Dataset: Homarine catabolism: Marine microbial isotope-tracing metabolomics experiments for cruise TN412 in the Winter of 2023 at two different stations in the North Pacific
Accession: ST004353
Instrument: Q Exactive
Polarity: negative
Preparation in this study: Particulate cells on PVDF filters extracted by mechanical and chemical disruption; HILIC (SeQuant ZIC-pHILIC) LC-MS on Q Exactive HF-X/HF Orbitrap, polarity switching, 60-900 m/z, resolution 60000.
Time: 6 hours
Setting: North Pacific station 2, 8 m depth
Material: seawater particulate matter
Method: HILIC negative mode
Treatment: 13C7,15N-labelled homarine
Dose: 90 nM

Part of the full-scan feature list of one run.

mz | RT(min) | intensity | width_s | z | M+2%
222.929 | 19.79 | 4.4e4 | 5 | - | -
153.030 | 19.79 | 4.3e4 | 21 | - | -
170.046 | 19.81 | 5.2e4 | 10 | - | -
76.990 | 19.82 | 3.9e5 | 33 | - | -
229.084 | 19.82 | 5.4e4 | 45 | - | -
168.041 | 19.82 | 4.6e4 | 15 | - | -
173.977 | 19.89 | 4.5e4 | 18 | - | -
78.918 | 19.89 | 4.5e4 | 59 | - | -
61.017 | 19.90 | 3.1e5 | 10 | - | -
61.027 | 19.90 | 6.6e4 | 15 | - | -
232.084 | 19.90 | 5.1e4 | 41 | - | -
139.062 | 19.92 | 4.2e4 | 7 | - | -
111.936 | 19.93 | 4.2e4 | 19 | - | -
172.976 | 19.95 | 1.4e5 | 414 | - | -
174.974 | 19.95 | 5.1e4 | 33 | - | -
95.979 | 19.96 | 5.6e4 | 49 | - | -
212.132 | 19.98 | 4.2e4 | 27 | - | -
61.001 | 19.99 | 4.2e5 | 11 | - | -
96.019 | 19.99 | 6.5e4 | 43 | - | -
238.949 | 19.99 | 5.0e4 | 22 | - | -
114.933 | 19.99 | 4.4e4 | 5 | - | -
112.998 | 19.99 | 4.1e4 | 31 | - | -
157.011 | 20.01 | 4.4e4 | 9 | - | -
125.071 | 20.03 | 4.9e4 | 59 | - | -
261.913 | 20.03 | 4.1e4 | 13 | - | -
108.027 | 20.03 | 4.1e4 | 12 | - | -
112.984 | 20.04 | 4.2e4 | 12 | - | -
158.054 | 20.06 | 4.3e4 | 12 | - | -
61.027 | 20.10 | 7.8e4 | 38 | - | -
188.954 | 20.10 | 5.2e4 | 20 | - | -
208.949 | 20.12 | 5.2e4 | 82 | - | -
217.073 | 20.13 | 5.6e4 | 19 | - | -
168.077 | 20.15 | 5.1e4 | 48 | - | -
214.081 | 20.16 | 1.2e5 | 24 | - | -
61.018 | 20.18 | 2.9e5 | 5 | - | -
199.073 | 20.18 | 4.9e4 | 71 | - | -
189.041 | 20.18 | 4.4e4 | 10 | - | -
61.017 | 20.20 | 4.2e5 | 6 | - | -
107.060 | 20.20 | 5.0e4 | 20 | - | -
96.044 | 20.20 | 4.2e4 | 18 | - | -
155.035 | 20.21 | 5.8e4 | 66 | - | -
239.105 | 20.21 | 4.2e4 | 9 | - | -
61.001 | 20.23 | 3.7e5 | 29 | - | -
272.924 | 20.23 | 6.2e4 | 21 | - | -
149.962 | 20.23 | 5.2e4 | 123 | - | -
237.089 | 20.24 | 4.9e4 | 20 | - | -
139.061 | 20.24 | 4.2e4 | 12 | - | -
135.944 | 20.26 | 3.7e5 | 54 | - | -
188.094 | 20.26 | 5.1e4 | 15 | - | -
212.017 | 20.26 | 4.2e4 | 123 | - | -
61.998 | 20.27 | 1.1e5 | 292 | - | -
89.023 | 20.27 | 5.9e4 | 115 | - | -
83.032 | 20.29 | 4.9e4 | 30 | - | -
124.013 | 20.29 | 4.8e4 | 9 | - | -
78.918 | 20.29 | 4.3e4 | 52 | - | -
123.030 | 20.30 | 7.1e4 | 20 | - | -
174.940 | 20.30 | 5.4e4 | 7 | - | -
242.105 | 20.30 | 4.6e4 | 48 | - | -
213.074 | 20.32 | 1.3e5 | 4 | - | -
84.020 | 20.32 | 9.5e4 | 7 | - | -
243.100 | 20.32 | 5.4e4 | 30 | - | -
226.073 | 20.34 | 5.6e4 | 29 | - | -
153.030 | 20.34 | 5.3e4 | 34 | - | -
214.933 | 20.34 | 5.1e4 | 132 | - | -
206.068 | 20.34 | 4.4e4 | 14 | - | -
162.030 | 20.35 | 6.0e4 | 54 | - | -
215.009 | 20.35 | 5.1e4 | 45 | - | -
155.045 | 20.35 | 4.8e4 | 27 | - | -
88.003 | 20.35 | 4.5e4 | 16 | - | -
117.020 | 20.37 | 1.0e5 | 22 | - | -
71.013 | 20.37 | 6.0e4 | 8 | - | -
164.065 | 20.37 | 5.6e4 | 57 | - | -
96.044 | 20.37 | 5.5e4 | 7 | - | -
123.038 | 20.37 | 5.4e4 | 10 | - | -
207.088 | 20.37 | 5.3e4 | 27 | - | -
158.054 | 20.37 | 4.1e4 | 11 | - | -
238.949 | 20.38 | 4.2e4 | 23 | - | -
137.071 | 20.40 | 4.5e4 | 22 | - | -
138.066 | 20.41 | 2.7e5 | 94 | - | -
141.030 | 20.41 | 8.1e4 | 11 | - | -
137.054 | 20.41 | 7.9e4 | 6 | - | -
185.046 | 20.41 | 7.0e4 | 21 | - | -
170.046 | 20.41 | 6.1e4 | 14 | - | -
241.084 | 20.41 | 5.4e4 | 43 | - | -
215.094 | 20.41 | 5.2e4 | 65 | - | -
64.005 | 20.41 | 4.9e4 | 7 | - | -
218.105 | 20.41 | 4.8e4 | 18 | - | -
178.073 | 20.41 | 4.8e4 | 27 | - | -
136.014 | 20.41 | 4.6e4 | 21 | - | -
99.055 | 20.43 | 4.8e4 | 86 | - | -
249.970 | 20.43 | 4.8e4 | 30 | - | -
61.017 | 20.44 | 3.6e5 | 14 | - | -
168.077 | 20.44 | 4.7e4 | 36 | - | -
119.048 | 20.44 | 4.6e4 | 24 | - | -
211.912 | 20.44 | 4.3e4 | 10 | - | -
255.100 | 20.46 | 5.7e4 | 45 | - | -
222.930 | 20.47 | 4.5e4 | 29 | - | -
132.039 | 20.47 | 4.4e4 | 59 | - | -
61.037 | 20.49 | 4.5e4 | 21 | - | -
127.014 | 20.54 | 4.6e4 | 25 | - | -
61.027 | 20.57 | 6.5e4 | 11 | - | -
146.046 | 20.57 | 4.1e4 | 20 | - | -
140.965 | 20.58 | 1.7e5 | 89 | - | -
121.028 | 20.58 | 1.1e5 | 71 | - | -
208.950 | 20.58 | 4.7e4 | 32 | - | -
164.057 | 20.60 | 5.5e4 | 102 | - | -
112.050 | 20.60 | 4.7e4 | 82 | - | -
244.084 | 20.60 | 4.4e4 | 18 | - | -
61.001 | 20.61 | 3.9e5 | 31 | - | -
61.027 | 20.61 | 7.3e4 | 20 | - | -
167.057 | 20.61 | 4.6e4 | 37 | - | -
76.987 | 20.68 | 4.1e5 | 4 | - | -
61.017 | 20.71 | 2.4e5 | 6 | - | -
178.073 | 20.71 | 6.5e4 | 8 | - | -
118.004 | 20.71 | 4.7e4 | 10 | - | -
144.019 | 20.71 | 4.6e4 | 11 | - | -
243.100 | 20.71 | 4.5e4 | 48 | - | -
149.071 | 20.71 | 4.5e4 | 6 | - | -
229.084 | 20.71 | 4.2e4 | 6 | - | -
117.019 | 20.72 | 1.2e5 | 4 | - | -
207.088 | 20.72 | 5.6e4 | 16 | - | -
215.009 | 20.72 | 5.5e4 | 22 | - | -
92.013 | 20.72 | 5.1e4 | 63 | - | -
246.100 | 20.72 | 4.3e4 | 7 | - | -
214.081 | 20.74 | 1.4e5 | 39 | - | -
219.088 | 20.74 | 4.5e4 | 30 | - | -
69.016 | 20.74 | 4.4e4 | 14 | - | -
108.044 | 20.75 | 6.5e4 | 43 | - | -
110.043 | 20.77 | 1.3e5 | 17 | - | -
240.089 | 20.77 | 5.5e4 | 12 | - | -
198.956 | 20.83 | 6.9e4 | 110 | - | -
150.959 | 20.83 | 5.9e4 | 125 | - | -
153.030 | 20.83 | 4.8e4 | 8 | - | -
141.066 | 20.85 | 5.7e4 | 89 | - | -
211.912 | 20.85 | 4.9e4 | 22 | - | -
172.070 | 20.85 | 4.8e4 | 12 | - | -
165.041 | 20.89 | 6.8e4 | 7 | - | -
85.028 | 20.89 | 5.5e4 | 110 | - | -
132.039 | 20.91 | 4.8e4 | 28 | - | -
246.100 | 20.91 | 4.7e4 | 15 | - | -
249.970 | 20.91 | 4.5e4 | 18 | - | -
61.004 | 20.94 | 7.7e4 | 19 | - | -
112.998 | 20.94 | 5.1e4 | 47 | - | -
149.071 | 20.94 | 4.6e4 | 13 | - | -
108.056 | 20.97 | 1.4e5 | 87 | - | -
71.013 | 20.97 | 5.3e4 | 36 | - | -
220.084 | 20.97 | 4.9e4 | 39 | - | -
96.032 | 20.97 | 4.9e4 | 22 | - | -
181.073 | 20.97 | 4.5e4 | 12 | - | -
94.029 | 20.99 | 1.8e5 | 39 | - | -
214.081 | 20.99 | 1.0e5 | 19 | - | -
207.953 | 20.99 | 4.2e4 | 15 | - | -
61.017 | 21.03 | 2.2e5 | 15 | - | -
83.032 | 21.05 | 5.6e4 | 12 | - | -
111.936 | 21.05 | 5.2e4 | 36 | - | -
206.068 | 21.06 | 4.8e4 | 17 | - | -
157.011 | 21.06 | 4.4e4 | 28 | - | -
119.048 | 21.06 | 4.3e4 | 27 | - | -
117.020 | 21.08 | 1.2e5 | 30 | - | -
168.077 | 21.08 | 5.7e4 | 33 | - | -
155.045 | 21.08 | 4.8e4 | 36 | - | -
122.024 | 21.08 | 4.2e4 | 21 | - | -
225.089 | 21.16 | 9.4e4 | 8 | - | -
182.056 | 21.16 | 5.5e4 | 83 | - | -
208.949 | 21.17 | 5.6e4 | 10 | - | -
61.027 | 21.19 | 6.7e4 | 30 | - | -
149.082 | 21.19 | 4.5e4 | 15 | - | -
103.029 | 21.19 | 4.4e4 | 21 | - | -
78.918 | 21.19 | 4.1e4 | 13 | - | -
218.068 | 21.23 | 5.9e4 | 89 | - | -
93.008 | 21.25 | 3.9e5 | 74 | - | -
112.003 | 21.25 | 4.9e4 | 22 | - | -
121.003 | 21.25 | 4.1e4 | 7 | - | -
76.990 | 21.30 | 4.0e5 | 79 | - | -
61.037 | 21.30 | 5.1e4 | 12 | - | -
152.082 | 21.31 | 4.5e4 | 6 | - | -
210.059 | 21.33 | 1.3e5 | 21 | - | -
93.019 | 21.33 | 7.4e4 | 14 | - | -
68.024 | 21.33 | 6.5e4 | 9 | - | -
213.074 | 21.34 | 1.7e5 | 13 | - | -
141.001 | 21.34 | 1.0e5 | 37 | - | -
238.949 | 21.34 | 4.7e4 | 26 | - | -
66.017 | 21.37 | 5.4e4 | 12 | - | -
168.041 | 21.39 | 5.3e4 | 33 | - | -
226.923 | 21.39 | 4.3e4 | 9 | - | -
129.045 | 21.39 | 4.3e4 | 9 | - | -
61.027 | 21.40 | 7.4e4 | 19 | - | -
148.112 | 21.42 | 4.2e4 | 15 | - | -
180.041 | 21.44 | 5.7e4 | 8 | - | -
136.014 | 21.44 | 5.6e4 | 19 | - | -
121.059 | 21.44 | 5.1e4 | 8 | - | -
128.034 | 21.44 | 4.3e4 | 41 | - | -
249.970 | 21.44 | 4.1e4 | 18 | - | -
61.004 | 21.45 | 4.6e4 | 18 | - | -
149.962 | 21.45 | 4.6e4 | 19 | - | -
214.081 | 21.47 | 1.3e5 | 49 | - | -
283.264 | 21.47 | 6.0e4 | 59 | - | -
156.041 | 21.50 | 5.1e4 | 6 | - | -
95.979 | 21.50 | 5.0e4 | 9 | - | -
69.016 | 21.51 | 6.0e4 | 7 | - | -
